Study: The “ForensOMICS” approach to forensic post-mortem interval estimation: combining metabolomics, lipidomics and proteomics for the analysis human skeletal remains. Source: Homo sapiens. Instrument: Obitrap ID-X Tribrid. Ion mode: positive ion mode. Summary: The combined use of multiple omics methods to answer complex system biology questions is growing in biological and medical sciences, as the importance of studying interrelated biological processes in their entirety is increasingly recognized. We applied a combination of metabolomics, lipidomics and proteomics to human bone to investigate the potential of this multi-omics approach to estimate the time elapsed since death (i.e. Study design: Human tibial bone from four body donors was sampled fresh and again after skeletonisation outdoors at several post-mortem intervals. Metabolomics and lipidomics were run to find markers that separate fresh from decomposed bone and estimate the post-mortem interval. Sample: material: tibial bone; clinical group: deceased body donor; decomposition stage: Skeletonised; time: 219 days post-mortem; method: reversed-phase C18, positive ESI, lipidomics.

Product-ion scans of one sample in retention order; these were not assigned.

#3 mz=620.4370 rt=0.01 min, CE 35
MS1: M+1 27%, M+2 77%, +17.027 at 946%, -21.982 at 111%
```text
89.059   0.215
126.052   0.105
133.085   0.198
164.178   0.092
165.091   0.150
233.189   0.159
277.216   0.260
401.041   0.110
491.403   0.125
603.409   0.342
620.440   1.000
```

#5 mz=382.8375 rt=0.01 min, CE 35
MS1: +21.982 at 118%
```text
111.876   0.083
115.075   0.115
164.920   1.000
174.999   0.089
225.740   0.090
284.868   0.128
298.936   0.083
```

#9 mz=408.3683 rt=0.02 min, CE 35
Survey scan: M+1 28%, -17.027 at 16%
```text
89.060   1.000
133.085   0.520
157.970   0.528
164.920   0.531
195.122   0.981
196.126   0.810
238.290   0.516
239.253   0.477
348.357   0.461
364.682   0.495
```

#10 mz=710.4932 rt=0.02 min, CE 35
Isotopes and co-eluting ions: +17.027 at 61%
```text
89.060   1.000
101.041   0.402
123.137   0.375
133.086   0.730
206.075   0.337
210.923   0.318
309.905   0.353
397.908   0.359
407.828   0.363
490.942   0.404
498.573   0.377
543.066   0.351
```

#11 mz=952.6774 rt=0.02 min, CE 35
```text
95.995   0.458
102.850   0.487
109.116   0.555
109.984   0.702
165.016   0.843
207.962   0.792
216.014   0.907
235.146   0.870
248.280   0.987
336.127   0.929
536.602   0.930
647.744   1.000
```

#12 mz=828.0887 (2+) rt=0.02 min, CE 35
```text
142.424   0.094
150.882   0.108
161.405   0.111
171.601   0.115
173.459   1.000
222.712   0.113
226.392   0.118
318.717   0.141
383.744   0.135
384.139   0.139
564.469   0.152
1409.771   0.161
1610.097   0.222
```

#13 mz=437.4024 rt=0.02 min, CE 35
```text
110.929   0.188
164.920   1.000
232.908   0.372
368.822   0.268
379.228   0.205
```

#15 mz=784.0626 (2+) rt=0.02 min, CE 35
```text
147.618   0.167
172.949   0.207
173.456   0.938
173.465   1.000
185.089   0.195
270.644   0.210
308.282   0.227
373.320   0.243
500.589   0.222
789.685   0.242
1480.690   0.306
```

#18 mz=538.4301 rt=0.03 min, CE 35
```text
89.059   1.000
133.086   0.376
164.919   0.306
207.119   0.312
303.756   0.350
318.230   0.336
376.059   0.353
```

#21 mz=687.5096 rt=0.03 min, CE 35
```text
89.059   1.000
103.039   0.370
114.033   0.317
133.086   0.733
234.045   0.310
256.134   0.309
357.850   0.379
537.417   0.315
538.114   0.287
549.859   0.380
574.453   0.332
```

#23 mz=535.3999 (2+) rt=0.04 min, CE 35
```text
112.015   0.069
115.066   0.066
131.382   0.077
133.086   0.404
133.491   0.073
148.393   0.066
173.458   1.000
173.467   0.352
177.112   0.227
178.517   0.078
199.125   0.157
221.138   0.199
225.562   0.091
240.974   0.078
244.345   0.086
290.174   0.088
378.868   0.116
382.063   0.097
397.241   0.096
581.805   0.090
595.044   0.090
951.753   0.114
974.455   0.096
1004.165   0.094
```

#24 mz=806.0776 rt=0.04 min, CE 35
```text
89.059   0.803
99.997   0.606
133.085   0.872
159.120   0.809
161.044   0.883
267.070   0.824
271.118   0.804
279.872   1.000
437.779   0.934
521.675   0.949
598.408   0.975
```

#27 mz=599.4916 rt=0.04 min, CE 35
```text
89.060   1.000
93.099   0.545
121.131   0.486
133.086   0.756
177.111   0.599
424.124   0.476
527.212   0.450
599.491   0.608
```

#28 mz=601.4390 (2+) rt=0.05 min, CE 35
```text
111.613   0.080
133.086   0.624
133.217   0.106
134.089   0.120
138.469   0.101
141.556   0.083
151.808   0.105
157.022   0.096
160.106   0.103
173.455   0.436
173.464   1.000
177.112   0.371
181.677   0.107
214.830   0.134
267.454   0.113
402.301   0.130
416.256   0.246
417.260   0.260
575.638   0.120
585.448   0.216
```

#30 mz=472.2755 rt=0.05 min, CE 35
```text
89.059   1.000
159.879   0.688
201.050   0.783
341.247   0.825
344.807   0.810
417.452   0.803
442.494   0.771
```

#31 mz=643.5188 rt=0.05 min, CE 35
```text
89.059   1.000
89.111   0.426
133.085   0.969
143.100   0.499
177.112   0.523
211.270   0.444
225.048   0.455
229.922   0.564
444.096   0.484
490.870   0.486
510.819   0.464
```

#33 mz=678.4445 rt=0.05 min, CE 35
```text
107.981   0.808
324.282   0.774
337.781   0.833
423.814   0.879
432.947   1.000
453.030   0.955
458.971   0.906
503.510   0.906
517.360   0.878
```

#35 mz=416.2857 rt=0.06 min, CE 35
```text
81.045   0.645
89.060   0.694
112.124   0.750
127.984   0.687
164.920   1.000
179.177   0.689
211.043   0.709
325.771   0.864
332.410   0.793
```

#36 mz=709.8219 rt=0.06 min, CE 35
```text
89.060   0.815
133.086   0.602
140.848   0.281
262.327   0.242
306.358   0.271
398.174   0.249
440.208   0.251
496.271   0.482
529.801   0.249
552.333   0.424
608.396   0.351
664.461   1.000
```

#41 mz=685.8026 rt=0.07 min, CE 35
```text
89.059   0.845
105.997   0.350
133.085   1.000
136.049   0.475
199.124   0.449
228.801   0.465
229.269   0.408
258.129   0.348
324.292   0.396
332.651   0.418
605.999   0.441
```

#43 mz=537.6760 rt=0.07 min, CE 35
```text
89.060   1.000
133.086   0.645
228.085   0.448
270.955   0.487
299.186   0.562
433.265   0.560
452.748   0.530
492.563   0.490
```

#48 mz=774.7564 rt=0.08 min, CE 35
```text
89.059   1.000
103.039   0.614
133.086   0.838
182.019   0.647
200.883   0.765
305.895   0.832
444.510   0.823
514.429   0.856
522.006   0.809
```

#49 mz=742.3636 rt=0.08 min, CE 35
```text
89.059   0.651
90.934   0.455
108.850   0.584
118.900   0.576
131.927   0.727
172.021   0.808
211.052   0.771
273.002   0.834
302.376   1.000
```

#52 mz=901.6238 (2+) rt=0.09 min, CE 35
```text
157.574   0.046
159.397   0.051
159.404   0.054
173.461   1.000
178.732   0.057
182.863   0.051
272.130   0.060
290.611   0.061
304.970   0.056
486.855   0.064
603.529   0.154
1050.154   0.065
```

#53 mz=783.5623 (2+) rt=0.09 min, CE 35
```text
136.093   0.072
149.589   0.077
162.648   0.080
173.461   1.000
180.502   0.092
187.338   0.090
201.904   0.084
228.885   0.097
304.448   0.099
631.986   0.094
689.098   0.109
1451.466   0.126
```

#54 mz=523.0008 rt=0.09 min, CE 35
```text
76.934   0.383
87.044   0.517
89.059   1.000
99.914   0.463
133.085   0.679
160.862   0.457
164.920   0.607
195.138   0.466
250.743   0.497
271.298   0.418
283.746   0.428
386.795   0.563
415.158   0.558
```

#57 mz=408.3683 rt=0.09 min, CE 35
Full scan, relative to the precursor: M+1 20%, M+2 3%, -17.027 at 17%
```text
70.901   0.478
89.059   0.958
95.062   0.545
176.984   0.403
195.122   0.530
196.126   1.000
```

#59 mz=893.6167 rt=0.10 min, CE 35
```text
93.950   0.388
99.873   0.390
106.943   0.452
109.127   0.460
148.139   0.633
199.048   0.701
202.828   0.723
255.232   0.848
269.220   0.755
315.673   0.742
343.079   1.000
365.851   0.762
872.837   0.867
```

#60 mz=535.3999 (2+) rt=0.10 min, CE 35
```text
103.850   0.085
109.143   0.081
117.357   0.096
127.615   0.108
133.086   0.408
144.649   0.119
155.660   0.100
168.542   0.151
173.457   1.000
173.466   0.619
177.111   0.250
237.037   0.125
537.339   0.223
597.283   0.166
639.155   0.137
968.074   0.180
```

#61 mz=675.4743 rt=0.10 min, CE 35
```text
89.059   1.000
94.023   0.344
133.086   0.618
140.813   0.378
143.051   0.410
177.002   0.418
254.778   0.375
341.054   0.427
```

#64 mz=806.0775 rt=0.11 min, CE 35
```text
89.059   1.000
122.005   0.482
133.086   0.887
617.343   0.830
```

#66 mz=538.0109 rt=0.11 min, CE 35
```text
89.059   1.000
133.085   0.453
147.902   0.346
156.172   0.388
166.983   0.443
206.832   0.407
215.912   0.363
239.050   0.444
270.855   0.399
354.837   0.435
357.400   0.424
395.429   0.422
410.440   0.367
413.455   0.403
533.568   0.429
```

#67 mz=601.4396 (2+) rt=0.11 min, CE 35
```text
115.261   0.081
124.662   0.095
129.091   0.091
133.086   0.414
134.089   0.144
147.336   0.159
147.344   0.256
147.355   0.378
147.364   0.416
147.374   0.228
147.383   0.140
173.463   1.000
177.112   0.152
196.460   0.128
202.350   0.107
228.096   0.138
373.756   0.143
654.651   0.152
671.281   0.143
675.721   0.135
715.126   0.144
766.928   0.153
1170.406   0.170
```

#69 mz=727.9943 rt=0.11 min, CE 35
```text
89.060   1.000
129.065   0.540
133.086   0.556
193.138   0.536
233.242   0.589
488.232   0.603
```

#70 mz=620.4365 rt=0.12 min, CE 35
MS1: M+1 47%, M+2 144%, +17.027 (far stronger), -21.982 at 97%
```text
89.059   0.398
121.064   0.137
133.086   0.276
148.179   0.110
177.111   0.202
187.240   0.126
233.190   0.224
321.242   0.141
603.408   0.283
620.441   1.000
```

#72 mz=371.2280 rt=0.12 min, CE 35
```text
129.054   1.000
163.802   0.558
226.914   0.851
243.878   0.549
268.263   0.711
292.896   0.674
298.242   0.614
```

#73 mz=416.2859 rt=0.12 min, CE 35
```text
89.990   0.615
97.881   0.643
103.082   0.669
113.991   0.646
116.885   0.579
117.939   0.574
164.920   1.000
220.167   0.605
290.980   0.809
315.672   0.682
339.283   0.794
```

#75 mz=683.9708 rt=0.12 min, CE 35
```text
84.895   0.654
86.863   0.534
89.060   0.987
133.086   1.000
152.114   0.585
153.838   0.762
202.177   0.612
389.461   0.654
458.949   0.638
679.137   0.699
```

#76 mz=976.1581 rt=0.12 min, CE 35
```text
97.864   0.495
118.137   0.565
123.844   0.728
236.117   0.761
407.767   1.000
460.229   0.775
504.799   0.830
726.261   0.819
```

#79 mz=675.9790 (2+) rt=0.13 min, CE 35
```text
133.086   0.189
147.344   0.213
147.353   0.352
147.364   0.461
147.374   0.188
147.384   0.181
151.021   0.137
156.906   0.136
161.913   0.137
164.341   0.135
164.920   0.201
173.458   1.000
173.467   0.267
177.112   0.139
177.827   0.137
181.069   0.172
197.727   0.132
205.779   0.145
215.704   0.147
221.103   0.150
235.180   0.160
408.040   0.162
425.892   0.173
451.890   0.168
515.757   0.228
723.257   0.218
1145.210   0.174
1198.211   0.189
```

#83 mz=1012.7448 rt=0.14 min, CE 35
```text
101.900   0.593
108.096   0.537
110.912   0.616
112.841   0.508
114.873   0.747
288.034   0.729
396.863   0.759
517.169   0.881
674.052   1.000
```

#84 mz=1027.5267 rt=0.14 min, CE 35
```text
144.154   0.645
156.969   0.628
219.934   0.845
251.986   0.757
360.740   0.773
406.061   1.000
474.952   0.954
948.004   0.986
1009.879   0.941
```

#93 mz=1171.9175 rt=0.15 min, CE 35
```text
115.106   0.646
128.851   0.687
147.978   0.709
291.907   0.875
498.962   1.000
534.777   0.889
```

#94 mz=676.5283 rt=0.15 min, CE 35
```text
89.059   1.000
102.082   0.667
138.139   0.657
192.981   0.740
266.794   0.744
310.826   0.672
479.338   0.851
650.981   0.769
```

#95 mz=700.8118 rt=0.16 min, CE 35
```text
89.060   1.000
133.086   0.532
165.186   0.268
241.217   0.330
441.841   0.271
454.687   0.251
525.138   0.255
534.834   0.284
640.921   0.301
```

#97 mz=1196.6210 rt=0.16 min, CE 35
```text
165.144   0.573
174.026   0.689
176.072   0.736
253.250   0.773
454.255   0.810
571.831   0.753
1019.298   1.000
1077.163   0.922
```

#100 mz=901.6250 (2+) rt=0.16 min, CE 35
```text
150.629   0.050
160.528   0.056
173.463   1.000
195.151   0.059
220.806   0.061
230.364   0.067
256.756   0.060
271.594   0.065
316.987   0.064
339.880   0.063
363.480   0.086
452.685   0.078
914.990   0.077
1356.061   0.078
1467.159   0.075
```

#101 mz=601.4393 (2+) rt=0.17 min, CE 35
```text
110.378   0.077
114.028   0.081
123.560   0.085
124.304   0.097
133.085   0.463
134.089   0.122
134.582   0.081
134.932   0.093
136.794   0.087
150.741   0.088
156.956   0.098
164.920   0.116
168.742   0.100
173.456   0.827
173.465   1.000
176.272   0.089
195.852   0.101
225.126   0.123
294.465   0.115
326.207   0.123
377.386   0.126
394.165   0.135
417.260   0.218
500.025   0.107
755.025   0.128
961.971   0.129
1047.412   0.145
```

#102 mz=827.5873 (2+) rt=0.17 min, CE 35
```text
151.804   0.135
163.163   0.120
173.457   1.000
173.466   0.659
184.224   0.140
216.291   0.143
226.467   0.166
266.839   0.163
281.278   0.143
332.583   0.152
341.016   0.166
368.829   0.143
404.914   0.156
479.934   0.158
669.362   0.162
684.112   0.141
1124.424   0.151
1160.491   0.160
1179.976   0.182
```

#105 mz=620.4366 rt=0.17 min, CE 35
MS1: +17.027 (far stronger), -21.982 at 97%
```text
87.044   0.285
89.060   0.392
121.064   0.214
133.086   0.344
177.112   0.274
277.217   0.694
321.244   0.252
379.972   0.238
402.364   0.235
406.045   0.255
513.494   0.222
603.410   0.719
620.441   1.000
```

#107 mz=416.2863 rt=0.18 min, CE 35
```text
79.063   0.109
82.268   0.101
89.060   0.127
105.269   0.107
124.496   0.097
128.425   0.102
138.771   0.117
150.383   0.106
173.459   1.000
187.691   0.104
192.526   0.106
371.227   0.129
```
